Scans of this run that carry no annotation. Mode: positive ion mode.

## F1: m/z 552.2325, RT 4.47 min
89.059	19
135.116	7
147.115	7
260.138	8
265.143	7
395.229	31
413.233	34
414.239	12
415.246	11
464.293	8
494.200	8
511.298	8
512.229	8
529.215	100
530.228	23
549.277	8
549.365	21
549.922	8

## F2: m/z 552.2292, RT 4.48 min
89.061	48
102.071	15
193.089	14
199.128	16
210.121	14
235.803	15
254.143	13
357.289	19
395.232	30
413.238	71
414.259	18
431.245	14
493.203	18
495.200	14
511.206	51
512.202	28
529.211	100
530.219	54

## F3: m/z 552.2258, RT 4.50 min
144.077	9
146.099	11
232.126	11
277.173	10
395.221	24
413.233	46
414.238	22
431.242	12
452.293	11
493.191	32
499.816	12
511.204	23
529.163	15
529.215	100
530.216	32
547.232	12
548.226	17
550.648	22

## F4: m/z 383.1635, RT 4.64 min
87.043	4
116.063	3
121.101	16
139.111	3
161.131	6
163.142	3
198.103	2
203.138	3
211.108	3
216.100	2
218.077	2
261.145	9
321.173	14
322.171	9
323.144	7
328.056	4
381.134	3
381.191	100

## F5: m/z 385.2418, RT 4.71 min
97.063	13
109.063	25
121.065	14
161.096	28
197.132	13
202.018	15
225.010	12
227.148	17
235.176	18
255.199	12
307.203	18
323.229	14
367.243	15
369.256	12
383.102	15
383.168	27
383.205	18
385.240	100

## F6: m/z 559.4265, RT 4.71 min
115.075	24
117.091	63
133.086	36
175.134	100
177.111	45
287.166	24
298.162	22
308.712	23
329.982	23
422.272	20
446.198	23
535.014	21
541.339	23
541.395	52
542.408	39
556.855	25
557.309	41
559.431	55

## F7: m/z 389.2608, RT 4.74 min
97.065	11
109.064	6
121.063	5
131.086	6
173.098	5
177.128	6
183.115	6
185.134	6
209.132	6
323.236	37
324.238	11
333.220	13
351.233	23
352.236	6
369.243	100
370.245	26
371.251	6
387.253	58

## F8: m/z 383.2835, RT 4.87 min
127.112	1
133.085	2
171.139	100
172.142	11
239.145	1
265.183	2
321.176	1
365.256	10
366.258	3
381.192	4

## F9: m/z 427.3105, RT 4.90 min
133.085	2
171.138	100
172.142	9
173.141	3
409.235	1
409.279	12
410.281	4
427.306	3

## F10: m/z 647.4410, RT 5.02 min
89.060	8
127.111	2
131.072	1
133.087	5
134.090	1
171.138	100
172.141	10
173.144	2
177.110	2
215.165	1
221.137	1
325.165	1
507.287	1
629.413	11
630.422	4
645.406	1
647.441	20

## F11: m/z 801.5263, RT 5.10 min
411.251	100
412.254	27
413.264	12
414.269	2
429.261	1
799.513	5
801.523	2

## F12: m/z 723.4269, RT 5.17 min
335.222	3
336.222	2
337.234	3
355.269	3
356.269	2
371.263	3
372.255	2
373.274	3
387.148	2
405.152	2
408.310	2
411.251	100
412.255	30
413.261	13
414.268	4
437.192	6
663.285	2
721.443	3

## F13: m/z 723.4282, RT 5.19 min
303.120	2
326.252	2
335.164	2
337.235	4
355.265	5
365.344	2
371.266	2
373.276	8
408.323	2
411.251	100
412.205	3
412.254	20
413.267	17
414.272	7
437.194	6
438.197	3
578.713	2
721.434	2

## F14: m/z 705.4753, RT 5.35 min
119.088	3
135.117	5
149.133	2
159.116	3
163.149	3
167.106	3
175.150	2
176.155	2
201.164	4
215.181	4
229.199	3
275.202	2
321.260	2
339.268	7
357.279	100
358.284	29
375.292	12
415.287	3

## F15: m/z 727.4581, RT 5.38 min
149.132	2
240.176	2
269.208	2
323.248	2
341.206	2
357.277	9
358.281	5
403.386	2
411.326	2
413.267	53
414.269	18
415.281	100
416.286	25
433.294	8
434.302	2
484.236	2
724.333	2
725.335	8

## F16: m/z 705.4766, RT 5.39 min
135.120	4
193.123	4
195.137	4
201.162	6
203.178	4
211.150	6
213.166	4
221.153	6
243.210	4
337.250	12
339.267	8
355.263	46
356.270	12
357.280	100
358.282	34
373.276	48
374.277	16
375.290	10

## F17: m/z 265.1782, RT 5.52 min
121.101	9
129.064	5
161.059	9
170.033	8
201.861	9
203.880	6
219.166	6
263.228	5
265.178	100

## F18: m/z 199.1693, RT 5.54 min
85.100	4
88.077	5
122.104	4
185.100	5
199.171	100

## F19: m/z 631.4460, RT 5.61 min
89.059	7
133.086	6
177.111	3
199.170	100
200.174	14
201.175	1
331.250	2
613.418	20
614.423	6
615.422	1
631.446	25

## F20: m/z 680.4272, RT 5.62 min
199.170	2
200.176	2
507.280	2
600.466	2
677.480	2
680.428	100

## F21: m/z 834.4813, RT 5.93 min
89.060	4
133.084	4
188.108	2
337.255	2
439.232	2
539.294	3
697.380	2
719.495	4
733.551	3
734.544	2
737.502	100
738.420	2
738.506	47
739.514	10
753.462	2
759.544	3
772.378	2
817.466	3

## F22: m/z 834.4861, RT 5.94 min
89.060	4
133.087	3
161.096	2
177.114	4
223.152	1
437.246	1
719.358	2
719.483	2
720.492	2
733.550	2
737.502	100
738.505	50
739.513	12
740.502	2
759.549	3
779.376	2
817.471	2
832.512	1

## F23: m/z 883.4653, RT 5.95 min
89.060	4
131.082	2
133.083	5
177.114	3
453.297	2
583.320	2
763.519	5
764.516	3
781.480	2
781.531	6
782.528	39
783.535	12
784.533	2
803.572	8
804.573	4
805.583	2
881.424	3
883.466	100

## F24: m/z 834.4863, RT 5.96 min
89.061	2
133.086	2
177.112	3
265.159	2
338.259	1
439.231	4
539.295	2
719.484	2
720.492	1
732.559	2
733.549	3
734.543	3
737.400	2
737.503	100
738.507	39
739.505	9
759.548	4
817.458	1

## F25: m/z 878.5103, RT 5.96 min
133.085	1
178.116	2
199.135	1
331.170	1
519.267	2
763.515	3
776.558	2
777.573	4
778.569	2
781.404	1
781.527	100
782.533	35
783.465	1
783.537	9
784.551	3
803.578	3
861.476	1
875.541	2

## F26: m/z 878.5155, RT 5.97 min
89.060	3
133.095	2
177.114	2
221.143	2
519.264	2
695.365	1
760.541	1
763.517	2
777.564	5
778.572	3
781.528	100
782.529	36
783.539	11
784.537	1
785.533	1
803.569	3
861.491	3
862.502	1

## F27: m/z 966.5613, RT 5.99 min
89.062	1
133.085	4
219.126	3
851.575	2
852.589	2
864.640	3
865.630	5
866.640	4
869.257	2
869.579	100
870.584	33
871.586	13
872.595	1
891.636	3
949.554	3
950.539	2
951.543	1
961.941	1

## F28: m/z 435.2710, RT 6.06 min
151.080	9
158.080	7
160.096	17
177.164	8
182.054	10
187.131	8
195.061	9
266.156	9
306.182	12
313.081	7
317.247	13
347.183	100
348.186	36
377.229	13
417.267	18
418.272	11
433.274	7
435.273	66

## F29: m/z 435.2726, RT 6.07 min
121.104	9
133.083	5
147.115	5
160.098	12
182.051	8
195.062	16
196.071	6
217.196	5
266.149	12
296.230	5
317.167	6
319.196	11
347.183	100
348.185	17
417.259	16
418.269	9
433.256	5
435.272	51

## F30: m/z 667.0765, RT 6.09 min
80.055	35
85.103	20
87.042	30
89.060	90
133.087	100
134.088	26
166.088	40
177.112	83
221.140	64
232.134	24
247.206	24
291.234	27
355.238	34
451.227	23
589.421	26
661.395	39
665.427	32
667.076	97

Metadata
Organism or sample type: Homo sapiens
Mass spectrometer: maXis impact HD
Method: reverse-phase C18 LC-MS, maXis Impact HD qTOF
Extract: 90% ethanol-water
Material: stool (fecal swab)
Data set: American Gut Phase 1 - Metabolomics
